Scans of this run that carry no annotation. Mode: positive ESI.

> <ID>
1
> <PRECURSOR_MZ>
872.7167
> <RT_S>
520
mz        Abundance
184.0732  55
264.2688  46
573.4878  63
575.5013  297
577.5146  30
599.5016  190
601.5151  62
616.4989  22
646.6447  21
655.6176  38
658.6490  149
660.6623  23
676.6550  58
773.6403  23
779.6085  79
838.6283  97
838.7003  999
855.7417  92
//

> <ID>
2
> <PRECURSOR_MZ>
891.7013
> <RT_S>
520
mz        Abundance
184.0728  22
573.4831  42
575.5022  241
577.5194  24
597.4916  19
599.5011  149
601.5155  40
611.4648  27
616.5026  24
838.7003  187
855.7402  70
872.5844  20
872.7479  935
891.7089  999
//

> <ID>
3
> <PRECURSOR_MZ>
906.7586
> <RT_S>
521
mz        Abundance
277.2150  19
491.3717  39
575.5009  31
577.5160  81
589.4806  92
591.4946  13
605.5423  22
607.5593  13
615.4946  141
633.5053  16
747.6091  78
853.7225  26
871.7343  163
872.7029  34
872.7630  50
889.7436  17
891.7030  306
906.7647  999
//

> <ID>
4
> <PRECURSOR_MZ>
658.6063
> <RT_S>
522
mz        Abundance
262.2527  47
264.2673  87
280.2634  13
282.2769  13
383.3146  20
384.3173  36
385.3189  34
412.3515  14
413.3499  14
524.4720  8
525.4788  24
553.5055  24
600.6044  38
618.6166  268
626.6247  11
636.6224  33
644.6308  170
658.6068  999
//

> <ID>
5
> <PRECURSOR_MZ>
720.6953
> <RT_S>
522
mz        Abundance
262.2517  111
264.2679  51
421.3303  174
423.3441  190
435.3504  29
449.3593  27
553.5069  25
579.5351  60
587.4969  34
601.5192  174
618.6101  103
626.6277  35
644.6288  450
658.6034  999
662.5368  515
662.6449  80
703.5845  32
720.6954  157
//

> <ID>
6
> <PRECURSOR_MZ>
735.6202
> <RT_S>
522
mz        Abundance
59.0633   157
184.0717  83
421.3294  248
423.3453  254
579.5286  66
587.4988  71
601.5148  253
615.5303  51
618.6150  71
644.6320  235
658.6064  569
662.5386  319
662.6351  68
703.5901  51
720.5604  66
720.6060  805
720.6924  154
735.6191  999
//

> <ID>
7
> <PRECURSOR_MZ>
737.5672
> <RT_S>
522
mz        Abundance
59.0632   57
184.0708  94
421.3309  222
423.3452  218
579.5402  85
601.5150  235
618.6133  57
644.6357  147
658.6059  462
662.5404  268
662.6486  50
720.6092  581
720.7028  139
734.5818  45
735.4842  38
735.5700  324
735.6164  868
737.5663  999
//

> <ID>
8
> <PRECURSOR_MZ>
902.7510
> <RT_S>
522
mz        Abundance
293.2099  75
575.5008  255
601.5156  125
602.5228  36
603.5320  313
605.4757  283
605.5436  90
629.4741  444
644.6331  33
658.6052  65
662.5358  47
720.6094  108
735.6132  204
737.5670  379
867.6987  32
885.7153  70
885.7715  53
902.7469  999
//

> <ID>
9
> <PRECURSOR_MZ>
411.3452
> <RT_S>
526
mz        Abundance
217.0174  999
411.3456  175
//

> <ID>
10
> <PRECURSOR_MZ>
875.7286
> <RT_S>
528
mz        Abundance
547.4669  30
573.4861  63
575.5007  212
576.5051  393
577.5161  177
578.5184  344
601.5159  187
602.5199  401
604.5331  38
690.6443  128
827.7100  64
840.7122  39
858.7586  70
862.7072  999
//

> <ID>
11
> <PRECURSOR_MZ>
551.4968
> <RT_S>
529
mz        Abundance
81.0680   23
305.1331  27
383.3161  741
487.0304  36
547.3260  22
547.4250  22
547.4715  470
549.2094  44
549.3812  68
549.4072  58
549.4856  999
551.5010  888
//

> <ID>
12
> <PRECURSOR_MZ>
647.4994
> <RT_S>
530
mz        Abundance
313.2749  38
341.3052  147
369.3370  64
549.4862  31
551.5033  34
573.4834  352
607.5622  999
642.6000  69
647.5005  627
//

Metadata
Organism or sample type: Rattus norvegicus
Study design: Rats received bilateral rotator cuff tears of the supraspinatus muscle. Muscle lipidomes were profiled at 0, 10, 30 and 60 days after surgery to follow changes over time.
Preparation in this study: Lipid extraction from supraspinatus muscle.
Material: supraspinatus muscle
Time: 60 days after surgery
Setting: left shoulder
Health: rotator cuff tear
Dataset: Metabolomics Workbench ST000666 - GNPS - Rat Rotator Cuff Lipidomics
